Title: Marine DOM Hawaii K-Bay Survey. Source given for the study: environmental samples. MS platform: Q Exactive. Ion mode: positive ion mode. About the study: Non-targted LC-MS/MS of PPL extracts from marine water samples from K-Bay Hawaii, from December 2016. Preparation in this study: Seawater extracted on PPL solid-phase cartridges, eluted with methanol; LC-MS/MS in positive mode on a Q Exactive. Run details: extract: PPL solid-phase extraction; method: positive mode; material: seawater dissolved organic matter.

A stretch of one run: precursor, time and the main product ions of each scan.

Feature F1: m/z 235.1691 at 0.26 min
STRONG, above 25% of base peak: [235.1690]
WEAK, below 25%: [179.1070]

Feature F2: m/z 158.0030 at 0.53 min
STRONG, above 25% of base peak: [125.0025 106.9919 97.0076]
WEAK, below 25%: [153.9559 146.9613 135.9453 128.9507 125.9610 90.9477 78.9972]

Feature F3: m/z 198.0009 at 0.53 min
STRONG, above 25% of base peak: [198.0008 174.9850 158.0029 125.0025]
WEAK, below 25%: [176.0132 175.9842 156.9748 106.9920 100.0758 97.0076]

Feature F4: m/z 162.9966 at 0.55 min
STRONG, above 25% of base peak: [118.0349 100.0243]
WEAK, below 25%: [162.9938 146.0298 141.0507 139.9820 123.0402 116.9662 82.0139]

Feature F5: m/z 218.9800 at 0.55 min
STRONG, above 25% of base peak: [218.9838]
WEAK, below 25%: [201.9739 200.9727 191.9895 190.9886 172.9776 163.9947 162.9938 153.0096 134.9987]

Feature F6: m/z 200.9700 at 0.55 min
STRONG, above 25% of base peak: [191.9896 190.9886 162.9937]
WEAK, below 25%: [200.9727 172.9780 163.9945 153.0093 135.9995 134.9987 116.9882]

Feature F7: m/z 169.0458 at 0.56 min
STRONG, above 25% of base peak: [146.0297 128.0191]
WEAK, below 25%: [147.0306 129.0202 118.0348 110.0085 105.0032 100.0243 86.9926 82.0138]

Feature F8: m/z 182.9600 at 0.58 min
STRONG, above 25% of base peak: [162.9939 149.0082 140.0027 134.9989]
WEAK, below 25%: [163.9947 153.0096 150.0069 141.0016 135.9997 130.9976]

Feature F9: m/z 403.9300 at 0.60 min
STRONG, above 25% of base peak: [278.9004 164.9205 90.9766 82.9450 80.9480]
WEAK, below 25%: [336.8589 268.8717 218.9198 208.8908 96.9218]

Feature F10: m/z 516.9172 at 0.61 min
STRONG, above 25% of base peak: [96.9218 82.9450 80.9480]
WEAK, below 25%: [264.8523 222.8800 216.9230 206.8939 196.8646 164.9206 98.9190]

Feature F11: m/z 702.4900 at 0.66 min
STRONG, above 25% of base peak: [292.7846 82.9451 80.9481]
WEAK, below 25%: [410.6973 352.7416 350.7434 294.7809 256.8214 198.8623 164.9208]

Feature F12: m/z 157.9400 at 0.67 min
STRONG, above 25% of base peak: [136.0010 125.0025 117.9904]
WEAK, below 25%: [154.0115 141.0064 106.9919 99.9798 97.0076 84.9598]

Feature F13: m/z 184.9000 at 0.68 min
STRONG, above 25% of base peak: [80.9480]
WEAK, below 25%: [163.0452 145.0346 139.9954 138.9990 137.9981 130.0167 121.9850 120.9885 119.9878]

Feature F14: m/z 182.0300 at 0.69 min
STRONG, above 25% of base peak: [136.0010 128.0192 117.9904]
WEAK, below 25%: [159.0170 146.0297 141.0063 137.0020 118.9913 100.0243 99.9798]

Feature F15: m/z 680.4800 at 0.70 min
STRONG, above 25% of base peak: [96.9218 82.9450 80.9480]
WEAK, below 25%: [350.7448 294.7816 292.7843 290.7874 198.8618 196.8649 98.9189]

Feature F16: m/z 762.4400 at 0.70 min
STRONG, above 25% of base peak: [82.9450 80.9480]
WEAK, below 25%: [410.7014 294.7813 292.7850 258.8173 256.8201 254.8234 198.8615 196.8648]

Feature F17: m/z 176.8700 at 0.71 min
STRONG, above 25% of base peak: [82.9450 80.9480]
WEAK, below 25%: [155.0134 153.9369 149.0234 139.9955 136.0009 121.9850 119.0491 88.0215]

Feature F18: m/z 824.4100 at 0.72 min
STRONG, above 25% of base peak: [82.9449 80.9480]
WEAK, below 25%: [412.6956 292.7821 256.8208 254.8239 198.8618 196.8646 96.9218 91.9262]

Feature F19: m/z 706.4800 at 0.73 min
STRONG, above 25% of base peak: [82.9450 80.9480]
WEAK, below 25%: [354.7375 352.7410 296.7786 294.7831 258.8173 256.8200 198.8620 96.9217]

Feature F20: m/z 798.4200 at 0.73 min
STRONG, above 25% of base peak: [98.9190 96.9219 82.9450 80.9480]
WEAK, below 25%: [294.7808 292.7855 272.7946 256.8221 254.8231 198.8636]

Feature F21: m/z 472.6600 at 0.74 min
STRONG, above 25% of base peak: [180.8945 82.9450 80.9480]
WEAK, below 25%: [296.8105 296.7781 294.7805 240.8501 238.8529 222.8787 164.9203]

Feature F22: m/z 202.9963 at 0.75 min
STRONG, above 25% of base peak: [197.9916 189.0016 179.9809 146.9614 128.9508 118.0348 100.0244 82.9451 80.9480]
WEAK, below 25%: [198.9925]

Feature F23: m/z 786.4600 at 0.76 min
STRONG, above 25% of base peak: [82.9450 80.9480]
WEAK, below 25%: [436.7136 378.7556 258.8185 256.8214 198.8627 178.9902 140.9030 96.9218]

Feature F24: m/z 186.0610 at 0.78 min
STRONG, above 25% of base peak: [163.0452 162.9635 145.0345 88.0216 82.9451 80.9481]
WEAK, below 25%: [164.0464 135.0500 119.9752 118.9674]

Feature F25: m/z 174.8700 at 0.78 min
STRONG, above 25% of base peak: [153.0164 151.9392 137.9983 125.0025 119.9876 106.9919 80.9480]
WEAK, below 25%: [158.0030 97.0076 84.9598]

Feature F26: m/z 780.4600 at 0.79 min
STRONG, above 25% of base peak: [256.8200 80.9481]
WEAK, below 25%: [258.8168 254.8236 198.8620 196.8648 138.9063 98.9186 96.9218 82.9450]

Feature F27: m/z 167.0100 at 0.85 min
STRONG, above 25% of base peak: [144.9975 139.0181 130.9818 125.0026 121.0076 111.0233 102.9703 99.0033 97.0076 84.9598]

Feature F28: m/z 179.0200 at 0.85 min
STRONG, above 25% of base peak: [179.0228 161.0123 157.0180 133.0171 102.9702 84.9598]
WEAK, below 25%: [174.9850 151.0279 120.9809 105.0336]

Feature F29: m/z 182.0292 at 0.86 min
STRONG, above 25% of base peak: [159.0133 131.9742 113.9637]
WEAK, below 25%: [160.0135 159.9692 156.9976 144.9975 141.9587 130.9819 116.9663]

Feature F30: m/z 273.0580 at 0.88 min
STRONG, above 25% of base peak: [137.0390]
WEAK, below 25%: [255.0473 215.0075 197.0054 195.0811 177.0703 174.9849 156.9982 119.0284 97.0076]
